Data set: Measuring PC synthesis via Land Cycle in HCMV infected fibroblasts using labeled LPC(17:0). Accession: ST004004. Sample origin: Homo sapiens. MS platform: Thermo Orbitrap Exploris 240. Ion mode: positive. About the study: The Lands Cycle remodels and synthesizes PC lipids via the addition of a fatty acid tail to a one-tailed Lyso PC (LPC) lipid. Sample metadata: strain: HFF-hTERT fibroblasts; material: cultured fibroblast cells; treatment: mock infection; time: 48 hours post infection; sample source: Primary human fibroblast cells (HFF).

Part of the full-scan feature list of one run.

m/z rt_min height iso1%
913.820 13.41 1.7e5 63
820.791 13.41 5.5e4 -
992.958 13.43 5.4e5 74
978.942 13.43 1.3e5 78
972.896 13.43 9.4e4 -
950.911 13.43 6.6e4 57
1376.195 13.43 6.5e4 -
1458.275 13.43 6.3e4 64
974.906 13.46 5.1e4 -
934.879 13.48 2.7e5 63
1018.974 13.48 1.8e5 75
939.836 13.49 6.4e4 94
822.807 13.51 5.6e4 79
1044.989 13.52 2.8e5 -
743.668 13.52 5.9e4 54
1030.974 13.52 5.6e4 -
776.728 13.54 5.1e5 64
860.822 13.54 5.1e5 55
781.683 13.54 3.1e5 62
818.775 13.54 5.4e4 -
960.895 13.55 5.5e5 62
1045.993 13.55 1.9e5 45
965.851 13.55 1.1e5 78
846.807 13.55 8.8e4 74
986.911 13.60 4.2e5 71
1072.008 13.60 1.7e5 35
991.867 13.60 7.6e4 73
1056.990 13.60 6.1e4 -
1071.005 13.64 2.1e5 -
1128.816 13.64 6.7e4 160
1401.208 13.66 9.9e4 94
948.895 13.66 8.2e4 66
970.878 13.66 5.6e4 -
922.858 13.70 1.6e5 57
1006.952 13.70 1.0e5 -
731.668 13.70 6.8e4 51
927.814 13.70 5.7e4 -
1403.221 13.71 9.5e4 72
974.910 13.71 8.8e4 47
1032.967 13.73 1.0e5 70
1012.926 13.73 7.0e4 57
369.352 13.74 6.2e5 24
822.806 13.74 2.1e5 63
794.775 13.74 1.2e5 64
953.831 13.74 6.0e4 -
948.873 13.75 1.8e5 57
773.657 13.75 1.1e5 71
780.746 13.76 6.3e4 -
529.414 13.77 5.8e4 -
936.895 13.79 9.4e4 76
1020.990 13.79 6.4e4 78
862.838 13.82 2.6e5 73
848.822 13.82 5.6e4 62
778.744 13.84 3.0e5 66
783.699 13.84 1.9e5 57
962.910 13.87 2.3e5 60
967.865 13.87 5.6e4 95
1047.005 13.88 1.5e5 73
988.926 13.90 3.1e5 71
1073.021 13.90 2.6e5 66
1059.006 13.90 6.7e4 47
1429.240 13.90 5.2e4 114
1202.834 13.91 5.5e4 163
993.882 13.92 7.7e4 67
766.744 13.94 8.3e4 -
850.837 13.95 8.8e4 50
771.699 13.95 7.5e4 73
1015.945 13.96 7.5e4 54
767.747 13.96 6.6e4 -
1099.036 13.98 8.9e4 83
1014.942 13.99 9.4e4 -
579.272 14.01 8.8e4 -
1431.252 14.01 5.9e4 63
1239.844 14.06 7.6e4 124
950.889 14.07 7.0e4 76
838.838 14.14 2.5e5 61
759.699 14.14 2.2e5 55
754.743 14.14 1.2e5 75
807.771 14.16 9.7e4 65
964.925 14.16 7.9e4 76
801.689 14.16 6.9e4 62
785.715 14.17 7.7e5 57
369.352 14.17 4.5e5 31
850.837 14.17 1.6e5 64
822.806 14.17 1.2e5 58
517.447 14.17 8.7e4 -
1049.020 14.17 6.0e4 55
904.745 14.17 5.1e4 -
1277.354 14.20 8.0e4 121
990.941 14.22 1.2e5 80
1075.037 14.22 8.0e4 84
1017.962 14.27 5.8e4 -
1016.958 14.30 6.3e4 -
794.775 14.36 5.2e4 -
546.360 14.38 6.2e4 -
1281.052 14.50 1.0e5 90
1365.146 14.52 5.8e4 81
787.730 14.54 1.9e5 59
866.869 14.54 1.8e5 -
867.872 14.54 1.7e5 28
369.352 14.55 1.5e5 28
782.774 14.55 1.1e5 52
813.746 14.56 6.2e4 63
808.790 14.57 8.2e4 51
892.884 14.57 6.8e4 58
1263.188 14.76 6.0e4 119
1499.912 14.84 5.9e4 100
1501.909 14.85 6.3e4 -
1538.421 14.96 5.9e4 112
1574.430 15.03 6.4e4 103
1416.347 15.17 6.4e4 -
1331.250 15.18 1.6e5 95
1648.948 15.21 5.9e4 112
1685.459 15.29 6.3e4 90
1685.959 15.30 6.1e4 54
942.848 15.35 5.8e4 -
1399.314 15.59 6.3e4 118
700.635 15.71 1.2e5 -
497.382 15.73 1.2e5 -
451.361 15.78 1.0e5 -
225.043 15.78 5.3e4 -
559.494 16.15 7.1e4 -
415.212 16.16 5.6e4 -
426.343 16.22 5.8e4 -
576.417 16.22 5.5e4 -
550.352 16.23 2.3e5 -
526.316 16.23 2.0e5 -
440.358 16.23 1.1e5 30
472.436 16.23 5.3e4 -
462.147 16.26 5.7e4 -
585.484 16.41 5.7e4 -
648.526 16.43 7.2e4 -
989.930 16.43 5.5e4 -
756.699 16.43 5.3e4 -
596.358 16.44 5.9e4 -
430.914 16.44 5.5e4 -
366.321 16.44 5.3e4 -
573.440 16.47 5.9e4 -
495.272 16.52 5.1e4 -
341.269 16.69 8.1e4 -
961.898 16.76 1.0e5 -
750.559 16.77 1.1e5 -
932.864 16.77 7.8e4 -
942.849 16.84 5.6e4 -
978.848 16.84 5.5e4 -
335.279 16.89 6.8e4 -
656.582 16.99 4.3e5 -
536.337 16.99 6.2e4 -
966.849 16.99 5.1e4 -
765.578 17.00 1.8e5 -
586.453 17.00 1.5e5 -
981.868 17.00 1.1e5 -
959.882 17.00 9.7e4 -
934.878 17.00 7.9e4 58
396.347 17.00 5.4e4 -
585.483 17.02 5.5e4 -
225.196 17.03 7.5e4 -
409.162 17.05 1.8e5 -
569.367 17.06 2.0e5 -
428.176 17.08 1.0e5 -
662.608 17.14 8.9e4 -
488.301 17.19 1.4e5 -
258.270 17.19 6.5e4 -
611.413 17.19 6.4e4 -
902.730 17.19 5.1e4 -
503.107 17.34 5.1e4 -
489.225 17.35 7.0e5 -
629.555 17.37 2.2e5 -
448.269 17.37 1.4e5 -
563.413 17.37 8.5e4 -
381.167 17.42 6.7e5 -
400.181 17.42 5.7e5 -
727.664 17.42 2.9e5 -
672.605 17.42 1.8e5 18
956.864 17.42 1.6e5 65
740.676 17.42 9.9e4 -
380.352 17.42 7.8e4 -
751.562 17.42 5.9e4 -
935.882 17.42 5.4e4 -
570.369 17.42 5.2e4 -
942.848 17.42 5.2e4 -
988.923 17.43 8.4e4 -
665.308 17.43 7.6e4 45
472.217 17.43 7.6e4 -
410.166 17.43 5.7e4 -
720.411 17.44 6.6e4 -
506.311 17.51 8.0e4 36
412.189 17.52 6.3e4 -
489.304 17.52 5.3e4 -
712.645 17.53 1.5e5 -
978.849 17.53 5.6e4 -
685.616 17.58 1.1e5 20
285.298 17.60 4.1e5 -
562.410 17.60 2.9e5 -
644.573 17.60 2.0e5 -
442.295 17.60 1.7e5 -
393.291 17.60 1.1e5 -
526.431 17.60 6.2e4 -
678.364 17.61 5.5e4 -
811.758 17.61 5.4e4 -
